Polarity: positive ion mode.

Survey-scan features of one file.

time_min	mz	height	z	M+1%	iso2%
0.83	113.034	1.7e4	-	-	-
0.83	162.528	8.6e3	2	14	-
0.83	313.050	7.9e3	-	-	-
0.83	346.018	5.2e3	-	-	-
0.83	364.062	4.7e3	-	-	-
0.83	196.985	4.3e3	-	-	-
0.83	380.992	4.2e3	-	-	-
0.84	171.534	1.2e4	-	-	-
0.84	192.007	5.0e3	-	-	-
0.84	264.051	3.9e3	-	-	-
0.85	464.097	1.1e4	1	21	-
0.85	261.054	5.7e3	-	-	-
0.85	301.076	3.5e3	-	-	-
0.86	118.064	1.5e4	-	-	-
0.86	121.064	1.3e4	1	8	-
0.86	283.024	1.3e4	-	-	-
0.86	117.056	4.1e3	-	-	-
0.86	226.043	3.5e3	-	-	-
0.86	204.062	2.0e4	1	10	-
0.86	349.984	6.0e3	-	-	-
0.86	109.063	4.2e3	-	-	-
0.86	499.070	3.9e3	-	-	-
0.86	241.979	3.0e3	-	-	-
0.87	401.099	1.8e4	1	19	-
0.87	317.997	1.2e4	1	16	5
0.87	103.054	5.0e3	-	-	-
0.87	485.051	3.8e3	-	-	-
0.87	77.038	3.6e3	-	-	-
0.87	220.026	7.1e3	-	-	-
0.87	107.048	3.4e3	-	-	-
0.89	324.074	6.6e3	1	20	-
0.90	360.024	4.6e3	-	-	-
0.90	170.011	3.0e3	-	-	-
0.90	279.092	6.4e3	-	-	-
0.90	360.019	4.7e3	-	-	-
0.90	351.115	3.6e3	-	-	-
0.91	272.956	8.1e3	-	-	-
0.91	202.038	6.9e3	-	-	-
0.91	274.093	5.8e3	-	-	-
0.91	187.047	4.6e3	2	36	-
0.91	464.073	3.6e3	-	-	-
0.92	247.048	2.0e4	-	-	-
0.92	203.023	1.1e4	-	-	-
0.92	331.000	6.7e3	-	-	-
0.92	344.057	6.3e3	-	-	-
0.92	322.074	6.2e3	-	-	-
0.92	389.042	6.1e3	1	16	-
0.92	204.979	5.0e3	-	-	-
0.92	189.520	4.4e3	-	-	-
0.92	416.091	4.4e3	1	26	-
0.92	405.192	4.2e3	-	-	-
0.92	180.513	3.9e3	-	-	-
0.92	382.965	3.9e3	-	-	-
0.92	345.015	3.6e3	-	-	-
0.92	265.060	3.6e3	-	-	-
0.92	319.153	3.5e3	-	-	-
0.92	292.104	3.2e3	-	-	-
0.92	124.991	3.2e3	-	-	-
0.92	432.238	3.0e3	-	-	-
0.92	173.028	1.3e4	1	21	-
0.92	240.972	7.1e3	-	-	-
0.92	301.142	4.3e3	-	-	-
0.92	347.147	3.8e3	1	28	-
0.92	372.062	3.5e3	-	-	-
0.92	234.062	3.4e3	-	-	-
0.92	443.138	3.2e3	-	-	-
0.93	205.996	5.7e3	-	-	-
0.93	207.016	3.4e3	-	-	-
0.93	443.131	3.3e3	-	-	-
0.95	139.988	3.6e3	-	-	-
0.96	236.999	4.2e3	-	-	-
0.96	218.151	6.0e3	1	13	-
0.96	118.121	4.7e3	-	-	-
0.96	218.974	3.5e3	-	-	-
0.96	139.985	3.4e3	-	-	-
0.97	255.942	5.3e3	-	-	-
0.97	290.945	4.7e3	-	-	-
0.97	339.076	3.2e3	-	-	-
0.97	241.979	3.2e3	-	-	-
0.97	176.036	1.2e4	-	-	-
0.97	174.148	3.7e3	-	-	-
0.97	162.007	3.2e3	-	-	-
0.98	292.083	3.2e3	-	-	-
0.99	323.124	4.9e3	-	-	-
0.99	421.092	3.6e3	-	-	-
1.00	319.153	2.1e4	-	-	-
1.00	470.185	1.7e4	1	20	-
1.00	399.111	1.4e4	-	-	-
1.00	200.076	9.3e3	-	-	-
1.00	364.137	8.9e3	1	15	-
1.00	300.006	8.5e3	1	13	-
1.00	488.195	5.5e3	1	24	-
1.00	416.260	4.4e3	1	28	23
1.00	317.114	4.1e3	-	-	-
1.00	302.152	3.8e3	-	-	-
1.00	251.055	3.3e3	-	-	-
1.00	327.052	3.3e3	-	-	-
1.00	301.646	3.2e3	-	-	-
1.00	275.090	7.2e3	-	-	-
1.00	454.218	7.0e3	-	-	-
1.00	360.178	5.6e3	1	19	-
1.00	403.104	4.4e3	-	-	-
1.00	462.197	4.4e3	2	57	-
1.00	385.662	3.7e3	-	-	-
1.00	341.137	3.7e3	-	-	-
1.00	623.263	3.6e3	-	-	-
1.00	568.152	3.1e3	-	-	-
1.00	329.119	3.1e3	-	-	-
1.01	385.094	5.4e3	-	-	-
1.01	232.026	5.3e3	-	-	-
1.01	318.016	4.2e3	-	-	-
1.01	238.036	3.5e3	-	-	-
1.02	198.940	1.6e4	-	-	-
1.02	77.038	1.5e4	-	-	-
1.02	88.021	1.3e4	-	-	-
1.02	231.909	1.1e4	-	-	-
1.02	91.053	1.1e4	-	-	-
1.02	151.034	9.0e3	-	-	-
1.02	463.202	5.2e3	-	-	-
1.03	359.041	3.7e3	-	-	-
1.04	231.904	4.4e3	-	-	-
1.04	257.979	4.0e3	-	-	-
1.05	279.092	6.1e3	-	-	-
1.06	339.076	7.5e3	1	15	-
1.06	202.179	3.9e3	-	-	-
1.06	272.933	3.8e3	-	-	-
1.07	218.974	3.7e3	-	-	-
1.07	255.942	6.0e3	-	-	-
1.08	127.049	1.2e4	-	-	-
1.08	211.000	4.8e3	-	-	-
1.08	255.010	3.1e3	-	-	-
1.10	189.007	1.0e4	-	-	-
1.10	162.006	4.1e3	-	-	-
1.11	218.151	9.5e3	-	-	-
1.14	280.092	5.1e3	-	-	-
1.15	255.945	7.1e3	-	-	-
1.15	126.989	3.8e3	-	-	-
1.15	255.010	3.1e3	-	-	-
1.15	241.979	3.7e3	-	-	-
1.15	239.962	3.3e3	-	-	-
1.16	130.965	1.3e4	-	-	-
1.16	165.046	7.3e3	-	-	-
1.16	236.995	4.7e3	-	-	-
1.17	137.969	3.2e3	-	-	-
1.17	276.140	7.3e3	1	14	-
1.18	276.143	7.2e3	1	15	-
1.18	280.088	5.7e3	-	-	-
1.18	231.904	5.1e3	-	-	-
1.19	307.905	3.2e3	-	-	-
1.20	272.933	4.3e3	-	-	-
1.21	218.974	4.5e3	-	-	-
1.22	273.955	1.1e4	-	-	-
1.22	129.979	3.9e3	-	-	-
1.22	239.966	3.6e3	-	-	-
1.22	255.945	7.4e3	-	-	-
1.22	185.115	5.1e3	-	-	-
1.22	126.994	4.0e3	-	-	-
1.23	231.907	5.1e3	-	-	-
1.24	218.977	4.4e3	-	-	-
1.25	268.103	1.5e4	1	14	-
1.25	136.061	6.7e3	-	-	-
1.25	290.085	4.4e3	1	15	-
1.26	220.166	3.1e3	-	-	-
1.26	218.148	1.3e4	-	-	-
1.26	126.990	4.3e3	-	-	-
1.27	273.951	1.1e4	-	-	-
1.27	182.984	3.8e3	-	-	-
1.27	146.976	3.1e3	-	-	-
1.28	273.955	1.1e4	-	-	-
1.29	236.995	4.4e3	-	-	-
1.30	325.915	3.4e3	-	-	-
1.30	255.942	8.0e3	-	-	-
1.30	272.933	5.0e3	-	-	-
1.30	241.976	3.4e3	-	-	-
1.31	231.904	5.2e3	-	-	-
1.32	144.999	3.4e3	-	-	-
1.34	158.961	7.2e3	-	-	-
1.34	111.009	4.6e3	-	-	-
1.35	129.978	3.9e3	-	-	-
1.35	279.910	3.2e3	-	-	-
1.35	202.015	3.4e3	-	-	-
1.36	130.016	3.4e3	-	-	-
1.37	185.023	5.6e3	-	-	-
1.37	239.966	3.8e3	-	-	-
1.39	273.951	1.2e4	-	-	-
1.39	307.905	3.3e3	-	-	-
1.39	159.968	1.0e4	-	-	-
1.41	241.983	3.3e3	-	-	-
1.42	195.959	4.8e3	-	-	-
1.42	139.986	4.8e3	-	-	-
1.42	255.010	3.8e3	-	-	-
1.42	126.994	3.7e3	-	-	-
1.43	231.907	5.5e3	-	-	-
1.45	273.955	1.2e4	-	-	-
1.45	185.113	5.5e3	-	-	-
1.46	236.999	4.4e3	-	-	-
1.46	152.056	1.4e4	-	-	-
1.46	273.951	1.2e4	-	-	-
1.46	292.073	7.9e3	-	-	-
1.46	306.080	6.3e3	-	-	-
